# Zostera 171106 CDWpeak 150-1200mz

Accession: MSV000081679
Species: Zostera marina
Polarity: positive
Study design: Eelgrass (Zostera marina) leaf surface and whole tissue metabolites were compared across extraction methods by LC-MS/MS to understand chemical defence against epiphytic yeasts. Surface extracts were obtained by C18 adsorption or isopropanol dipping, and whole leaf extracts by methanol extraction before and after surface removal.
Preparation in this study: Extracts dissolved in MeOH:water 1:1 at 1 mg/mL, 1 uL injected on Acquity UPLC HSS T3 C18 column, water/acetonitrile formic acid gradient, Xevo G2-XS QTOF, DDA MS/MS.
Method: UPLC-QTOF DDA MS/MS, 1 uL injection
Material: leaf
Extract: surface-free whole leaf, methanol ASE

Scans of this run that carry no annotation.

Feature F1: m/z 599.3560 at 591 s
peak_list <- data.frame(mass = c(151.0697, 157.0969, 161.1341, 163.1115, 165.0901, 203.1417, 221.1525, 222.1585, 247.1711, 287.1982, 299.1987, 313.2226, 391.2699, 427.2924, 428.2833, 507.3340, 507.3559, 508.3423),
  I = c(49, 49, 75, 68, 406, 231, 999, 142, 223, 95, 55, 45, 83, 60, 58, 65, 82, 62))

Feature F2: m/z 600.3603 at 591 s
peak_list <- data.frame(mass = c(157.1033, 165.0870, 165.0974, 171.1134, 181.1247, 185.1352, 197.1327, 203.1362, 203.1464, 211.1472, 221.1547, 222.1519, 247.1692, 253.1988, 287.2040, 427.2905, 507.3529, 508.3403),
  I = c(143, 370, 268, 102, 118, 147, 71, 99, 159, 98, 999, 94, 225, 74, 219, 94, 195, 140))

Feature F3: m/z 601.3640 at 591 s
peak_list <- data.frame(mass = c(151.0737, 164.1160, 165.0914, 166.0934, 203.1423, 219.1391, 221.1548, 222.1587, 247.1729, 269.1970, 299.1963, 325.2073, 356.9773, 442.3143, 508.3591, 520.3542, 522.3675, 583.3918),
  I = c(241, 124, 467, 195, 128, 128, 999, 647, 119, 185, 202, 150, 124, 132, 169, 128, 128, 122))

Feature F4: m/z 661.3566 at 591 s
peak_list <- data.frame(mass = c(157.1042, 163.1113, 181.1116, 181.1219, 203.1445, 221.1590, 233.1421, 237.1504, 268.2998, 313.9785, 359.2795, 362.2670, 419.2712, 495.2811, 509.4229, 551.3480, 615.4113, 627.4276),
  I = c(404, 582, 999, 452, 416, 495, 771, 689, 392, 653, 772, 464, 547, 770, 416, 404, 618, 487))

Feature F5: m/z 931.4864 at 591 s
peak_list <- data.frame(mass = c(283.2498, 283.2753, 311.2906, 311.3041, 339.2521, 351.2383, 461.2980, 503.3394, 519.3064, 653.3083, 681.3222, 681.3438, 681.3870, 682.3225, 682.3624, 683.3458, 770.4949, 798.4758),
  I = c(156, 466, 999, 635, 124, 259, 132, 124, 184, 304, 288, 620, 196, 156, 515, 164, 160, 176))

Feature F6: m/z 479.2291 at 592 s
peak_list <- data.frame(mass = c(171.1084, 179.0948, 210.1433, 229.1245, 245.1381, 252.1278, 253.1553, 254.1676, 263.1680, 267.1427, 286.2046, 302.1563, 312.2160, 360.3777, 371.2867, 375.2431, 439.1873, 441.1813),
  I = c(393, 671, 573, 377, 639, 540, 442, 999, 377, 426, 377, 410, 999, 573, 410, 606, 442, 393))

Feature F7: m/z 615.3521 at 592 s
peak_list <- data.frame(mass = c(181.1117, 181.1182, 207.1447, 211.0964, 212.1173, 219.1430, 221.1584, 245.1466, 255.1746, 286.2084, 327.2332, 327.2646, 362.3473, 441.3374, 444.3396, 448.3414, 546.9535, 547.4316),
  I = c(213, 378, 219, 242, 195, 195, 234, 187, 250, 406, 203, 195, 305, 305, 250, 265, 195, 999))

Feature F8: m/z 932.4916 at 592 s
peak_list <- data.frame(mass = c(283.2638, 305.3795, 311.2874, 311.2979, 423.3293, 600.8449, 653.3226, 653.7806, 654.3109, 654.3472, 681.3308, 681.3531, 681.3785, 682.3563, 683.3498, 770.5112, 772.5280, 895.7155),
  I = c(697, 115, 452, 999, 119, 158, 785, 170, 230, 285, 302, 389, 508, 598, 210, 162, 158, 119))

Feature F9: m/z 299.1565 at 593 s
peak_list <- data.frame(mass = c(169.1021, 226.1306, 232.1530, 241.1631, 243.1386, 244.1123, 244.1687, 252.1671, 253.1525, 260.1810, 262.1515, 262.1693, 262.2268, 271.1662, 272.1793, 290.1922, 290.2020, 290.6926),
  I = c(144, 139, 227, 258, 778, 124, 299, 124, 149, 129, 134, 835, 170, 999, 165, 267, 248, 422))

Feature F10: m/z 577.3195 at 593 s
peak_list <- data.frame(mass = c(201.1362, 253.0748, 264.1968, 289.0732, 310.3156, 321.1259, 326.0566, 349.1713, 371.1632, 377.2331, 403.2200, 419.2022, 425.3325, 447.3018, 447.3269, 448.3116, 540.4119, 542.4678),
  I = c(146, 179, 129, 125, 179, 158, 112, 146, 225, 116, 125, 116, 441, 999, 312, 170, 133, 270))

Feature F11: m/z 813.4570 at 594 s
peak_list <- data.frame(mass = c(182.0767, 317.2030, 341.2656, 464.3483, 515.3846, 519.2786, 519.3027, 521.3043, 521.3342, 533.2610, 533.3910, 535.1838, 535.3041, 537.3083, 558.4763, 591.3847, 616.9261, 684.6339),
  I = c(130, 130, 164, 141, 135, 168, 246, 209, 254, 135, 147, 231, 999, 181, 135, 147, 135, 186))

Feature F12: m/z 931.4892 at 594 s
peak_list <- data.frame(mass = c(311.2905, 405.1235, 443.2050, 497.6062, 519.3054, 521.3102, 644.3923, 653.3221, 654.3190, 681.3450, 681.3704, 682.3427, 682.3771, 683.3611, 769.4822, 769.5043, 785.1823, 829.6258),
  I = c(999, 137, 187, 155, 678, 151, 169, 491, 272, 632, 481, 474, 461, 557, 278, 201, 137, 379))

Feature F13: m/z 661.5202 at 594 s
peak_list <- data.frame(mass = c(163.1099, 181.1298, 207.1334, 221.1355, 257.1588, 297.1830, 318.2204, 405.2067, 438.2627, 458.6843, 495.2712, 497.2713, 497.9982, 561.3869, 598.5687, 603.1128, 655.6291, 661.5176),
  I = c(257, 163, 134, 181, 163, 198, 216, 236, 134, 216, 280, 140, 192, 233, 152, 239, 134, 999))

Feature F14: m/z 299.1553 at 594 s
peak_list <- data.frame(mass = c(151.0796, 159.1149, 195.1166, 201.1331, 214.1468, 216.1390, 234.1354, 240.1429, 241.1582, 243.1381, 244.1367, 253.1733, 259.1076, 262.1724, 269.1932, 271.1739, 272.1704, 290.2023),
  I = c(258, 134, 360, 177, 145, 210, 231, 177, 290, 317, 145, 150, 161, 435, 177, 999, 274, 215))

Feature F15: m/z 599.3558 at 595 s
peak_list <- data.frame(mass = c(155.0879, 157.1060, 165.0898, 171.1192, 180.1488, 203.1448, 211.1437, 213.1673, 217.1515, 221.1535, 233.1561, 285.1833, 287.1984, 312.2242, 365.2419, 413.2669, 508.3664, 568.4006),
  I = c(84, 101, 360, 82, 79, 246, 91, 95, 85, 999, 79, 81, 264, 119, 143, 125, 85, 109))

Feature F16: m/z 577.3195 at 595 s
peak_list <- data.frame(mass = c(153.0467, 209.1382, 215.1104, 252.1518, 293.1939, 321.1275, 339.1651, 349.1587, 384.1965, 417.3273, 424.4918, 425.3549, 447.2982, 447.3168, 448.2808, 448.3125, 533.3319, 560.4756),
  I = c(366, 287, 157, 157, 137, 144, 235, 150, 144, 202, 137, 163, 633, 999, 189, 150, 157, 163))

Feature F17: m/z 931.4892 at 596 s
peak_list <- data.frame(mass = c(283.2679, 311.2818, 311.2964, 369.1710, 405.1448, 418.8551, 420.2854, 549.3990, 653.2773, 653.3024, 653.4333, 654.3514, 675.5310, 681.3195, 681.3687, 682.3718, 769.5109, 820.9598),
  I = c(691, 354, 999, 287, 346, 228, 250, 221, 265, 235, 213, 221, 221, 338, 728, 312, 243, 404))

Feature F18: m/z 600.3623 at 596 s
peak_list <- data.frame(mass = c(163.1034, 165.0963, 169.1022, 171.1188, 203.1352, 203.1446, 221.1413, 221.1520, 222.1566, 223.1506, 225.1297, 233.1559, 235.1492, 247.1689, 248.1829, 257.1862, 281.1931, 286.1820),
  I = c(76, 183, 115, 131, 123, 156, 192, 999, 219, 125, 88, 86, 92, 178, 117, 78, 135, 78))

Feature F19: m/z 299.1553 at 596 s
peak_list <- data.frame(mass = c(179.9934, 186.1264, 187.1463, 201.0904, 211.7774, 243.1422, 243.1746, 247.1563, 248.1614, 260.0035, 262.1603, 271.1661, 281.0436, 281.0526, 281.1756, 283.2086, 295.1714, 296.2923),
  I = c(104, 67, 81, 64, 145, 293, 67, 135, 74, 145, 212, 999, 81, 91, 84, 108, 81, 77))

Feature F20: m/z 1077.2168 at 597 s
peak_list <- data.frame(mass = c(193.0826, 235.1684, 284.0471, 293.1740, 335.2224, 386.2994, 429.0752, 504.3610, 546.5134, 550.1326, 721.7777, 735.0300, 808.5307, 862.8215, 1042.8358),
  I = c(488, 488, 400, 444, 555, 999, 422, 866, 422, 599, 666, 533, 488, 688, 621))

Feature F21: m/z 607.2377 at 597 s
peak_list <- data.frame(mass = c(547.2722, 548.2648, 548.2902, 549.2872, 575.2562, 578.2549),
  I = c(999, 205, 122, 43, 45, 46))

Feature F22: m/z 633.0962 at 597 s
peak_list <- data.frame(mass = c(167.0742, 197.1455, 250.2591, 252.2763, 310.1208, 335.3536, 359.0739, 375.1036, 381.1534, 405.2180, 426.2053, 474.2473, 533.4075, 562.4907, 580.3485, 591.5420, 599.0673, 631.5915),
  I = c(672, 458, 819, 688, 426, 491, 410, 508, 393, 410, 491, 491, 393, 999, 672, 720, 590, 410))

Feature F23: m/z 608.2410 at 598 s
peak_list <- data.frame(mass = c(547.2708, 548.2766, 549.2836),
  I = c(999, 409, 72))

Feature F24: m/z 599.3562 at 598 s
peak_list <- data.frame(mass = c(151.0812, 165.0918, 167.1029, 167.1112, 171.1156, 183.1189, 203.1336, 203.1441, 221.1547, 222.1543, 233.1544, 247.1698, 248.1706, 287.1951, 299.1999, 419.2877, 427.2870, 453.2970),
  I = c(51, 367, 78, 45, 64, 58, 80, 286, 999, 146, 65, 339, 65, 80, 57, 87, 114, 50))

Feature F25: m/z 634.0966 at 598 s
peak_list <- data.frame(mass = c(195.1226, 197.0231, 248.1559, 255.0953, 264.2596, 329.2372, 361.1363, 367.2174, 392.1225, 421.2369, 425.0530, 431.3462, 439.1937, 458.4145, 459.3080, 524.5171, 529.9937, 551.4744),
  I = c(380, 492, 408, 591, 366, 436, 577, 999, 394, 394, 422, 366, 521, 521, 731, 352, 408, 352))

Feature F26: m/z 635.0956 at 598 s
peak_list <- data.frame(mass = c(158.1118, 309.2824, 360.0560, 361.9672, 365.2638, 382.4213, 383.1851, 383.2263, 392.2390, 420.8141, 447.3150, 463.2939, 468.4138, 493.3484, 560.3364, 569.2980, 579.4587, 616.6052),
  I = c(476, 476, 500, 666, 500, 999, 595, 928, 500, 547, 880, 880, 500, 571, 666, 595, 595, 571))

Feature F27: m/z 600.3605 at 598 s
peak_list <- data.frame(mass = c(157.1013, 165.0901, 166.0926, 183.1185, 203.1429, 221.1534, 222.1563, 247.1583, 247.1700, 287.1953, 299.2031, 365.2607, 391.2663, 427.2892, 428.2893),
  I = c(63, 356, 52, 56, 221, 999, 119, 49, 186, 43, 42, 41, 85, 109, 46))

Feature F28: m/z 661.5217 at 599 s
peak_list <- data.frame(mass = c(151.0724, 163.1079, 163.1174, 164.1109, 165.0922, 181.1214, 182.1286, 189.1250, 189.1327, 203.1379, 207.1362, 221.1506, 237.1554, 382.2437, 382.2612, 492.3861, 569.3738, 570.3614),
  I = c(192, 707, 673, 152, 364, 999, 225, 304, 211, 288, 242, 592, 149, 250, 268, 185, 351, 151))

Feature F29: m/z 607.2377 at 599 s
peak_list <- data.frame(mass = c(547.2715, 548.2759),
  I = c(999, 292))

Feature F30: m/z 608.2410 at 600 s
peak_list <- data.frame(mass = c(283.2625, 461.2381, 547.2721, 548.2607, 548.2836, 549.2802, 575.2600, 579.2860),
  I = c(53, 43, 999, 111, 260, 50, 74, 55))

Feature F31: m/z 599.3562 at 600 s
peak_list <- data.frame(mass = c(157.0995, 165.0914, 181.1251, 183.1176, 203.1432, 221.1535, 222.1593, 247.1695, 287.1988, 299.2031, 391.2662, 427.2847),
  I = c(44, 320, 70, 46, 131, 999, 130, 152, 83, 52, 41, 65))

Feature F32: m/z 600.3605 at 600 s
peak_list <- data.frame(mass = c(151.0750, 157.1020, 165.0907, 166.0991, 171.1171, 183.1134, 203.1418, 221.1537, 222.1562, 247.1666, 248.1750, 287.2017, 391.2649, 427.2847, 507.3421),
  I = c(56, 77, 410, 57, 52, 45, 129, 999, 165, 194, 60, 126, 63, 85, 49))

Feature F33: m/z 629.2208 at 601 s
peak_list <- data.frame(mass = c(195.1046, 198.1271, 203.1432, 205.0749, 207.1409, 209.1447, 213.1042, 237.1649, 258.1892, 259.1708, 264.2631, 265.1987, 329.2112, 374.2557, 375.2664, 444.2863, 487.2831, 490.3380),
  I = c(389, 493, 999, 404, 613, 389, 972, 598, 359, 359, 957, 374, 359, 449, 359, 389, 568, 404))

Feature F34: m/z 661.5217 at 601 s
peak_list <- data.frame(mass = c(161.1330, 163.1065, 163.1152, 171.1070, 173.1357, 181.1205, 221.1505, 221.1593, 302.1954, 338.3519, 340.9926, 357.2111, 369.2994, 395.2728, 492.3499, 549.4899, 595.9918, 602.0429),
  I = c(396, 999, 636, 396, 563, 834, 305, 628, 302, 323, 302, 396, 292, 521, 313, 281, 375, 313))

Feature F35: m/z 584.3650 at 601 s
peak_list <- data.frame(mass = c(151.0786, 159.1172, 163.1199, 165.0874, 171.1173, 187.1505, 195.1155, 197.1365, 203.1404, 209.1356, 211.1486, 221.1538, 222.1596, 237.1621, 385.2746, 491.3566, 492.3523, 492.3734),
  I = c(96, 188, 155, 175, 276, 110, 130, 140, 175, 186, 136, 625, 258, 170, 103, 999, 332, 306))

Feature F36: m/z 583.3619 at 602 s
peak_list <- data.frame(mass = c(157.1008, 159.1185, 163.1113, 165.0902, 171.1177, 173.1326, 181.1241, 183.1155, 203.1472, 221.1549, 223.1511, 237.1712, 247.1732, 491.3529, 492.3408, 492.3620, 492.3777, 504.3731),
  I = c(159, 124, 125, 315, 115, 93, 89, 106, 144, 430, 93, 128, 106, 999, 140, 396, 99, 107))

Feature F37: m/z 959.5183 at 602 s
peak_list <- data.frame(mass = c(405.1343, 519.2932, 681.3466, 682.3470, 682.3701, 682.3909, 683.3618, 797.5450, 798.5149),
  I = c(70, 101, 999, 215, 99, 55, 74, 65, 43))

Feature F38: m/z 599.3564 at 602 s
peak_list <- data.frame(mass = c(163.1133, 165.0911, 165.0974, 171.1273, 181.1234, 203.1483, 211.1478, 221.1555, 222.1558, 247.1669, 247.1805, 253.2027, 287.2042, 288.2180, 365.2523, 379.2711, 507.3414, 507.3695),
  I = c(94, 408, 254, 70, 222, 140, 72, 999, 118, 153, 184, 76, 118, 70, 108, 72, 92, 98))

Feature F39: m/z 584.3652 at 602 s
peak_list <- data.frame(mass = c(151.0763, 157.1038, 159.1180, 163.1141, 165.0868, 187.1480, 197.1332, 209.1344, 221.1561, 222.1526, 237.1679, 287.2075, 298.2012, 353.2485, 491.3579, 492.3482, 492.3772, 493.3545),
  I = c(74, 78, 112, 81, 130, 70, 103, 106, 425, 84, 98, 92, 73, 95, 999, 251, 79, 74))

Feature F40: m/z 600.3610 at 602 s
peak_list <- data.frame(mass = c(163.1119, 181.1214, 181.1319, 185.1355, 199.1126, 203.1405, 207.1129, 207.1399, 208.1468, 221.1535, 233.1465, 247.1729, 288.1964, 299.2063, 359.2405, 508.3525, 508.3752, 564.4098),
  I = c(88, 122, 76, 152, 77, 138, 110, 164, 111, 999, 103, 93, 152, 78, 80, 83, 87, 80))

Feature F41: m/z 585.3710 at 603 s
peak_list <- data.frame(mass = c(159.1121, 160.1201, 165.0918, 166.0937, 166.1018, 174.1357, 190.1264, 199.1491, 203.1459, 207.1386, 221.1567, 222.1546, 364.2473, 386.2737, 400.2879, 492.3628, 492.3979, 493.3687),
  I = c(85, 121, 121, 217, 82, 85, 103, 81, 91, 79, 181, 152, 103, 108, 97, 999, 97, 120))

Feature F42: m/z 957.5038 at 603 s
peak_list <- data.frame(mass = c(519.2953, 681.3490, 682.3395, 682.3624),
  I = c(86, 999, 73, 103))

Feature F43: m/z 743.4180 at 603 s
peak_list <- data.frame(mass = c(150.0991, 154.1047, 299.2447, 309.2507, 315.1153, 441.0387, 479.2208, 485.1300, 491.2509, 491.2771, 492.2724, 493.2851, 494.2785, 500.2238, 551.5084, 578.6924, 624.5009, 699.6061),
  I = c(73, 107, 73, 132, 73, 89, 89, 67, 999, 565, 190, 367, 162, 95, 141, 98, 107, 80))

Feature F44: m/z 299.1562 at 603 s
peak_list <- data.frame(mass = c(190.1292, 223.1308, 223.1502, 243.1411, 244.1354, 253.1603, 257.1162, 257.1720, 257.2698, 258.2769, 262.1636, 271.1537, 271.1656, 271.1740, 272.1780, 290.1979, 290.6940, 299.1542),
  I = c(111, 140, 125, 954, 212, 439, 458, 116, 116, 111, 646, 231, 283, 593, 116, 999, 130, 124))

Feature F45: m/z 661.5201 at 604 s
peak_list <- data.frame(mass = c(163.1065, 167.1080, 200.1162, 249.0822, 277.1667, 287.1828, 298.2000, 307.1695, 335.2199, 434.3182, 438.2454, 438.2912, 451.3569, 487.3271, 496.2859, 505.9009, 509.4510, 649.7379),
  I = c(381, 999, 545, 436, 545, 454, 454, 472, 654, 599, 418, 436, 509, 545, 563, 472, 399, 563))

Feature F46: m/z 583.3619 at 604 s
peak_list <- data.frame(mass = c(157.1070, 161.1341, 165.0903, 171.1139, 173.1379, 181.1250, 183.1147, 197.1319, 203.1397, 209.1376, 221.1301, 221.1529, 223.1513, 224.1474, 353.2497, 385.2771, 491.3518, 492.3555),
  I = c(117, 89, 162, 150, 80, 74, 79, 86, 160, 109, 67, 265, 67, 75, 106, 87, 999, 313))

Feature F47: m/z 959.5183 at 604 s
peak_list <- data.frame(mass = c(405.1410, 519.2959, 681.3488, 682.3347, 682.3603, 797.5180),
  I = c(41, 117, 999, 117, 240, 75))

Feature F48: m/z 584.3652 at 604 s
peak_list <- data.frame(mass = c(157.0987, 161.0902, 165.0911, 169.1068, 171.1119, 172.1220, 173.1345, 191.1433, 195.1196, 198.1453, 209.1387, 221.1561, 288.1901, 288.2260, 353.2423, 399.2818, 491.3544, 492.3586),
  I = c(105, 74, 382, 90, 82, 91, 132, 83, 87, 81, 75, 351, 74, 78, 116, 101, 999, 441))

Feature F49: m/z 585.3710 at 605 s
peak_list <- data.frame(mass = c(157.0999, 158.1127, 159.1175, 171.1183, 183.1177, 188.1514, 203.1414, 221.1434, 221.1596, 229.1684, 261.2244, 286.1873, 306.0746, 491.3591, 492.3633, 493.3704, 511.3813, 547.3417),
  I = c(340, 226, 300, 480, 350, 313, 300, 246, 326, 300, 313, 240, 233, 246, 999, 433, 313, 326))

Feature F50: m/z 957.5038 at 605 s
peak_list <- data.frame(mass = c(519.2969, 681.3459, 682.3323, 682.3661, 797.5110),
  I = c(119, 999, 81, 159, 55))

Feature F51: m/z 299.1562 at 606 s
peak_list <- data.frame(mass = c(182.1035, 235.1526, 235.1604, 245.1224, 271.1709, 272.1625, 290.1951),
  I = c(585, 804, 437, 439, 999, 610, 439))

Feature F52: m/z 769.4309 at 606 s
peak_list <- data.frame(mass = c(479.2018, 491.2604, 491.2772, 492.2657, 492.2870, 519.2966, 520.2975, 520.3270),
  I = c(41, 497, 224, 105, 44, 999, 283, 63))

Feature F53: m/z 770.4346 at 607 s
peak_list <- data.frame(mass = c(335.2619, 491.2572, 491.2826, 492.2732, 519.2928, 520.2893, 520.3130, 521.3129),
  I = c(67, 342, 82, 110, 999, 199, 125, 42))

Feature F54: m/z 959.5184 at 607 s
peak_list <- data.frame(mass = c(502.1373, 519.2823, 519.3029, 520.3124, 681.2720, 681.3237, 681.3484, 682.3301, 682.3550, 682.3922, 798.5425, 855.2419),
  I = c(42, 110, 280, 164, 47, 415, 999, 111, 229, 99, 71, 53))

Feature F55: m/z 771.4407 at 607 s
peak_list <- data.frame(mass = c(260.0811, 372.7712, 424.9220, 491.2670, 492.2758, 492.9989, 493.2593, 509.1532, 519.2782, 519.3074, 519.3365, 520.2684, 520.2983, 520.3314, 520.3571, 521.3015, 588.5154, 769.5205),
  I = c(65, 67, 62, 451, 310, 86, 103, 57, 251, 291, 65, 134, 999, 174, 98, 207, 59, 64))

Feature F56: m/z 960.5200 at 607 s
peak_list <- data.frame(mass = c(335.2492, 347.1013, 365.1403, 406.1322, 519.2869, 519.3125, 520.3280, 628.9667, 647.1559, 650.0929, 650.4766, 681.3491, 681.3900, 682.3409, 682.3636, 688.7969, 730.9491, 797.5454),
  I = c(44, 54, 40, 50, 97, 153, 42, 44, 46, 50, 48, 999, 48, 322, 451, 46, 48, 111))

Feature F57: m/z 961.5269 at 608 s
peak_list <- data.frame(mass = c(203.0748, 311.2933, 312.2939, 405.1761, 406.1281, 406.1422, 519.3191, 520.3022, 681.3428, 681.3794, 682.2891, 682.3522, 682.3883, 683.3371, 798.4774, 798.5178, 816.5413, 959.5707),
  I = c(119, 208, 98, 80, 100, 102, 130, 206, 373, 219, 121, 999, 101, 250, 150, 152, 117, 143))

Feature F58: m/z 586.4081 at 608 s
peak_list <- data.frame(mass = c(159.1145, 176.1153, 191.1372, 207.1982, 241.2048, 248.1521, 255.1992, 255.2279, 337.2806, 355.3150, 365.2954, 409.2775, 443.3703, 493.3577, 512.4027, 513.3682, 515.3970, 568.4224),
  I = c(629, 467, 500, 532, 387, 451, 564, 403, 435, 387, 661, 451, 387, 999, 387, 419, 580, 371))

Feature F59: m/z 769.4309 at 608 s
peak_list <- data.frame(mass = c(491.2627, 492.2664, 519.2932, 520.2990),
  I = c(394, 85, 999, 237))

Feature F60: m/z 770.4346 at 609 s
peak_list <- data.frame(mass = c(491.2625, 492.2648, 519.2938, 520.2986),
  I = c(406, 110, 999, 268))

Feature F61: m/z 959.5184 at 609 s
peak_list <- data.frame(mass = c(519.2779, 519.2993, 520.3022, 681.3500, 681.3896, 682.3486, 683.3472),
  I = c(89, 86, 68, 999, 109, 273, 50))

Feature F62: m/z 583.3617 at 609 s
peak_list <- data.frame(mass = c(157.1026, 170.1156, 171.1236, 173.1348, 173.1411, 175.1487, 185.1354, 189.1263, 197.1271, 203.1392, 203.1504, 209.1301, 211.1468, 221.1525, 261.1789, 375.2841, 491.3571, 492.3641),
  I = c(111, 103, 104, 131, 115, 114, 191, 107, 109, 231, 126, 111, 162, 390, 151, 114, 999, 324))

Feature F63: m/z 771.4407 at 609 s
peak_list <- data.frame(mass = c(491.2652, 491.2807, 492.2610, 492.2866, 493.2686, 519.2933, 519.3310, 520.2972, 521.2755, 521.3016),
  I = c(208, 57, 288, 174, 73, 470, 48, 999, 48, 135))

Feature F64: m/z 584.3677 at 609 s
peak_list <- data.frame(mass = c(157.1024, 159.1154, 165.0873, 187.1509, 189.1317, 191.1418, 195.1146, 197.1308, 203.1407, 221.1490, 221.1597, 325.1983, 353.2420, 474.3678, 491.3468, 491.3647, 492.3587, 493.3691),
  I = c(280, 690, 302, 327, 194, 211, 196, 211, 530, 347, 332, 193, 316, 225, 832, 734, 999, 345))

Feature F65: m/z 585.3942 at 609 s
peak_list <- data.frame(mass = c(159.1153, 171.1102, 184.1217, 211.1412, 211.1503, 212.1562, 212.2068, 213.1650, 215.1821, 222.1554, 226.1359, 238.1741, 239.1655, 315.2045, 315.2789, 327.2816, 492.3600, 547.2632),
  I = c(175, 157, 192, 127, 160, 133, 169, 139, 118, 115, 213, 127, 127, 245, 124, 216, 999, 133))

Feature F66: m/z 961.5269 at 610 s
peak_list <- data.frame(mass = c(347.0902, 405.1529, 519.2949, 520.2926, 520.3176, 681.3358, 681.3569, 682.2948, 682.3525, 682.3815, 683.3569, 684.3588, 797.5149, 798.5284),
  I = c(46, 41, 139, 86, 82, 171, 463, 41, 999, 129, 219, 47, 50, 153))

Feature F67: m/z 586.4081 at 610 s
peak_list <- data.frame(mass = c(182.1138, 193.1021, 201.1499, 233.1560, 236.1455, 274.1565, 281.2900, 302.2176, 307.3094, 321.2444, 330.2787, 337.2679, 355.2961, 437.3366, 462.3621, 492.3699, 526.3983, 567.4268),
  I = c(380, 666, 396, 523, 380, 682, 428, 412, 491, 412, 412, 412, 555, 380, 729, 999, 999, 396))

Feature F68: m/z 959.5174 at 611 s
peak_list <- data.frame(mass = c(519.2991, 519.3238, 681.3477, 681.3811, 682.3534, 683.3499, 797.5181, 798.5248),
  I = c(126, 45, 999, 175, 349, 55, 155, 46))

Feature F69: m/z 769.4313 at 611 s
peak_list <- data.frame(mass = c(335.2544, 491.2631, 491.2841, 492.2420, 492.2745, 519.2933, 519.3214, 520.2974, 521.2994, 521.3212),
  I = c(77, 618, 119, 45, 155, 999, 184, 246, 44, 41))

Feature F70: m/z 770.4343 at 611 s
peak_list <- data.frame(mass = c(203.0563, 243.0839, 261.2215, 327.2755, 335.2548, 336.2638, 451.2768, 491.2587, 492.2620, 497.3278, 519.2832, 519.3028, 519.3318, 520.3072),
  I = c(55, 45, 44, 41, 73, 47, 49, 508, 232, 43, 653, 999, 113, 324))

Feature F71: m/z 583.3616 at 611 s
peak_list <- data.frame(mass = c(159.1147, 165.0928, 173.1350, 175.1472, 192.1431, 199.1497, 203.1411, 209.1362, 211.1458, 221.1524, 222.1680, 287.1950, 299.2051, 335.2697, 353.2376, 491.3526, 491.3684, 492.3545),
  I = c(323, 297, 175, 285, 151, 147, 302, 209, 247, 544, 177, 190, 139, 155, 257, 999, 514, 783))

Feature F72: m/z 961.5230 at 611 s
peak_list <- data.frame(mass = c(311.2958, 347.0984, 519.2842, 520.3124, 681.3512, 681.3967, 682.2908, 682.3456, 682.3941, 683.3377, 683.3676, 684.3488, 798.4996, 798.5372, 799.5303),
  I = c(87, 51, 78, 213, 652, 96, 45, 999, 94, 130, 248, 46, 47, 187, 88))

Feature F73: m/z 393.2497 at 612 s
peak_list <- data.frame(mass = c(151.0329, 177.1615, 237.8735, 241.1738, 264.1641, 310.6793, 313.1164, 321.2383),
  I = c(912, 826, 956, 826, 999, 999, 782, 912))

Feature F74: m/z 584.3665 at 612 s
peak_list <- data.frame(mass = c(165.0971, 187.1521, 191.1388, 197.1352, 209.1330, 221.1282, 221.1568, 222.1492, 223.1465, 247.1736, 261.1726, 274.1766, 364.2394, 491.3505, 492.3497, 492.3712, 493.3423, 493.3612),
  I = c(178, 213, 139, 103, 200, 103, 530, 183, 142, 129, 140, 142, 110, 999, 350, 302, 105, 150))
